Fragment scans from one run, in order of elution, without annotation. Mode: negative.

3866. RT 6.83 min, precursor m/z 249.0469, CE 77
-----
1) '59.014': 0.030
2) '61.988': 0.120
3) '127.051': 0.025
4) '150.017': 0.113
5) '166.983': 0.023
6) '166.996': 0.057
7) '167.044': 1.000
-----

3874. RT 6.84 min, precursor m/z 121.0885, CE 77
-----
1) '45.923': 0.012
2) '46.951': 0.011
3) '61.021': 0.019
4) '76.040': 0.024
5) '106.140': 0.011
6) '121.089': 1.000
-----

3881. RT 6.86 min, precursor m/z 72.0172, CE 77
-----
1) '48.809': 1.000
2) '48.880': 0.924
3) '61.235': 0.895
-----

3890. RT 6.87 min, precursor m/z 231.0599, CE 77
-----
1) '52.014': 0.069
2) '61.988': 0.216
3) '76.092': 0.062
4) '104.035': 1.000
-----

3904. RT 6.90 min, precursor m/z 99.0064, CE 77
-----
1) '55.019': 0.074
2) '59.014': 1.000
3) '69.995': 0.022
4) '99.009': 0.028
-----

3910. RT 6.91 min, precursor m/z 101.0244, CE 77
-----
1) '41.003': 0.072
2) '57.035': 1.000
3) '101.024': 0.262
-----

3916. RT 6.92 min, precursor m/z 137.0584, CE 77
-----
1) '41.003': 0.048
2) '57.035': 1.000
3) '76.970': 0.023
4) '78.959': 0.036
5) '94.981': 0.032
-----

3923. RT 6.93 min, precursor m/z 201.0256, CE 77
-----
1) '59.014': 1.000
2) '99.926': 0.081
3) '116.929': 0.115
4) '156.960': 0.026
5) '157.036': 0.065
6) '159.015': 0.021
7) '201.026': 0.132
-----

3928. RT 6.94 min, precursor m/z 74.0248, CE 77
-----
1) '69.942': 0.006
2) '74.025': 1.000
-----

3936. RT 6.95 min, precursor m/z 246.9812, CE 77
-----
1) '59.014': 1.000
2) '61.988': 0.022
3) '98.031': 0.022
4) '141.017': 0.378
5) '164.978': 0.037
6) '167.044': 0.070
-----

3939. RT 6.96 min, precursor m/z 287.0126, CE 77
-----
1) '59.014': 1.000
2) '61.988': 0.047
3) '76.012': 0.044
4) '97.027': 0.762
5) '99.006': 0.102
6) '123.007': 0.059
7) '141.017': 0.115
8) '161.126': 0.048
9) '166.163': 0.053
10) '175.855': 0.043
11) '188.940': 0.185
12) '204.914': 0.100
13) '204.971': 0.494
14) '205.009': 0.368
15) '241.165': 0.055
16) '275.817': 0.049
-----

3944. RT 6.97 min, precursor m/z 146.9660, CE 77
-----
1) '45.993': 0.030
2) '61.988': 1.000
-----

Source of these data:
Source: Mus musculus
Acquired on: Thermo orbitrap exploris 240
Preparation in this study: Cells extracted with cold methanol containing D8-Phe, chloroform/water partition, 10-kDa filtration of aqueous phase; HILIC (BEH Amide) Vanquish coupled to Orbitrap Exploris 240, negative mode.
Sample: treatment: 13C-labelled BCAA (Leu, Ile, Val) tracer; material: differentiated brown adipocytes; time: 24 h; genotype: control (empty vector); Cell
Data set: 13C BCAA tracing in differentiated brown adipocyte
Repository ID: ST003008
